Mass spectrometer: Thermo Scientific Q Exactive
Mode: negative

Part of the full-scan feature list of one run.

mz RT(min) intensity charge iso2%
194.908 16.99 1.6e5 - -
214.939 16.99 1.5e5 - -
196.945 16.99 9.6e4 - -
132.946 16.99 4.8e4 - -
180.041 16.99 4.3e4 - -
374.927 16.99 4.1e4 - -
130.135 16.99 4.1e4 - -
228.118 16.99 4.0e4 - -
165.041 16.99 3.5e4 - -
142.975 17.00 3.9e5 1 -
314.906 17.00 2.7e5 - -
280.908 17.00 1.5e5 - -
276.854 17.00 1.3e5 - -
342.825 17.00 1.1e5 - -
222.885 17.00 1.1e5 - -
320.862 17.00 5.3e4 - -
282.888 17.00 5.1e4 - -
92.025 17.00 4.8e4 - -
238.917 17.01 1.2e5 - -
136.991 17.01 1.1e5 - -
198.963 17.01 6.5e4 - -
378.885 17.01 5.9e4 - -
157.986 17.01 4.3e4 - -
123.056 17.01 3.9e4 - -
180.038 17.01 3.6e4 - -
254.875 17.01 3.6e4 - -
260.880 17.02 3.2e5 - -
216.928 17.02 1.9e5 - -
180.952 17.02 1.4e5 - -
304.870 17.02 7.9e4 - -
358.857 17.02 7.8e4 - -
240.890 17.02 7.8e4 - -
143.970 17.02 6.3e4 - -
312.917 17.02 5.9e4 - -
336.888 17.02 5.7e4 - -
336.894 17.02 4.9e4 - -
272.895 17.02 4.8e4 - -
136.962 17.02 4.6e4 - -
130.040 17.02 3.9e4 - -
110.025 17.02 3.5e4 - -
98.975 17.03 2.0e5 - -
256.921 17.03 1.3e5 - -
157.005 17.03 7.6e4 - -
206.911 17.03 5.8e4 - -
118.952 17.03 5.7e4 - -
134.036 17.03 4.6e4 - -
120.057 17.03 4.2e4 - -
144.973 17.03 3.9e4 - -
338.867 17.03 3.8e4 - -
294.960 17.04 4.1e5 - -
276.950 17.04 3.8e5 - -
130.061 17.04 2.1e5 - -
326.852 17.04 1.8e5 - -
304.889 17.04 1.1e5 - -
260.937 17.04 9.8e4 - -
182.989 17.04 8.9e4 - -
386.873 17.04 8.4e4 - -
80.012 17.04 6.5e4 - -
256.996 17.04 5.7e4 - -
386.892 17.04 5.5e4 - -
122.025 17.04 5.3e4 - -
402.847 17.04 5.2e4 - -
238.901 17.04 4.6e4 - -
236.065 17.04 4.3e4 - -
238.876 17.04 3.7e4 - -
159.009 17.04 3.6e4 - -
400.925 17.05 3.4e5 - -
384.894 17.05 3.1e5 - -
310.878 17.05 2.7e5 - -
240.973 17.05 2.4e5 - -
240.992 17.05 2.4e5 - -
342.883 17.05 2.2e5 - -
222.943 17.05 1.7e5 - -
274.961 17.05 1.7e5 - -
264.934 17.05 1.7e5 - -
396.909 17.05 1.2e5 - -
362.931 17.05 1.2e5 - -
362.912 17.05 1.1e5 - -
288.896 17.05 9.5e4 - -
468.876 17.05 8.3e4 - -
296.959 17.05 8.2e4 - -
322.893 17.05 7.6e4 - -
224.916 17.05 7.2e4 - -
378.962 17.05 7.0e4 - -
84.991 17.05 6.7e4 - -
254.932 17.05 5.3e4 - -
199.134 17.05 3.9e4 - -
284.898 17.05 3.6e4 - -
134.973 17.06 2.6e5 - -
334.896 17.06 1.8e5 - -
198.966 17.06 1.5e5 - -
350.870 17.06 1.3e5 - -
366.844 17.06 8.1e4 - -
416.842 17.06 7.7e4 - -
478.911 17.06 7.6e4 - -
372.878 17.06 7.5e4 - -
356.964 17.06 7.0e4 - -
179.976 17.06 6.9e4 - -
320.920 17.06 6.8e4 - -
444.915 17.06 6.8e4 - -
176.044 17.06 4.2e4 - -
264.953 17.07 3.0e5 - -
408.855 17.07 1.2e5 - -
361.936 17.07 6.5e4 - -
94.951 17.07 6.5e4 - -
300.930 17.07 6.0e4 - -
454.881 17.07 5.6e4 - -
404.896 17.07 4.6e4 - -
144.975 17.07 3.6e5 - -
141.035 17.07 3.5e5 - -
206.950 17.07 1.2e5 - -
254.961 17.07 1.1e5 - -
158.939 17.07 1.1e5 - -
482.871 17.07 1.0e5 - -
140.799 17.07 9.2e4 - -
94.030 17.07 8.9e4 - -
205.064 17.07 5.5e4 - -
206.975 17.07 5.4e4 - -
572.861 17.07 4.6e4 - -
442.935 17.08 3.9e5 - -
380.935 17.08 3.6e5 - -
482.928 17.08 2.1e5 - -
194.906 17.08 1.7e5 - -
320.914 17.08 1.6e5 - -
358.953 17.08 1.3e5 - -
400.868 17.08 1.2e5 - -
452.902 17.08 1.2e5 - -
424.886 17.08 9.5e4 - -
467.957 17.08 9.1e4 - -
272.922 17.08 9.0e4 - -
128.045 17.08 7.6e4 - -
432.873 17.08 7.0e4 - -
498.845 17.08 6.8e4 - -
264.960 17.08 6.6e4 - -
458.967 17.09 3.0e5 - -
418.974 17.09 3.0e5 - -
268.924 17.09 2.5e5 - -
466.896 17.09 2.3e5 - -
392.881 17.09 2.1e5 - -
564.931 17.09 1.9e5 - -
500.977 17.09 1.6e5 - -
402.917 17.09 1.2e5 - -
370.899 17.09 1.2e5 - -
534.904 17.09 9.9e4 - -
221.948 17.09 9.9e4 - -
92.975 17.09 8.0e4 - -
506.889 17.09 6.5e4 - -
130.034 17.09 5.8e4 - -
138.970 17.09 5.8e4 - -
131.083 17.10 3.0e5 - -
490.915 17.10 2.5e5 - -
240.947 17.10 2.0e5 - -
510.943 17.10 1.7e5 - -
474.884 17.10 1.6e5 - -
346.938 17.10 1.6e5 - -
247.104 17.10 1.5e5 - -
354.925 17.10 1.5e5 - -
544.940 17.10 1.2e5 - -
498.902 17.10 1.1e5 - -
164.978 17.10 9.7e4 - -
540.969 17.10 9.5e4 - -
404.979 17.10 8.6e4 - -
608.920 17.10 8.4e4 - -
588.892 17.10 6.2e4 - -
427.957 17.10 6.2e4 - -
362.994 17.10 6.1e4 - -
376.907 17.11 3.2e5 - -
101.981 17.11 3.2e5 - -
408.912 17.11 2.7e5 - -
263.959 17.11 2.3e5 - -
630.903 17.11 1.4e5 - -
428.941 17.11 1.3e5 - -
306.919 17.11 1.1e5 - -
177.983 17.11 1.1e5 - -
690.925 17.11 9.2e4 - -
299.006 17.11 9.0e4 - -
596.880 17.11 7.5e4 - -
223.127 17.12 4.0e5 - -
99.038 17.12 2.9e5 - -
572.918 17.12 2.0e5 - -
556.887 17.12 2.0e5 - -
548.899 17.12 1.9e5 - -
462.938 17.12 1.9e5 - -
638.890 17.12 1.6e5 - -
329.980 17.12 1.5e5 - -
386.949 17.12 9.6e4 - -
173.957 17.12 9.6e4 - -
248.960 17.12 9.5e4 - -
174.955 17.12 8.2e4 - -
447.968 17.12 7.5e4 - -
283.023 17.12 6.5e4 - -
458.910 17.13 2.8e5 - -
232.925 17.13 1.4e5 - -
564.874 17.13 1.3e5 - -
510.962 17.13 1.3e5 - -
486.982 17.13 1.2e5 - -
212.090 17.13 1.2e5 - -
616.908 17.13 1.0e5 - -
416.899 17.13 1.0e5 - -
542.891 17.13 8.5e4 - -
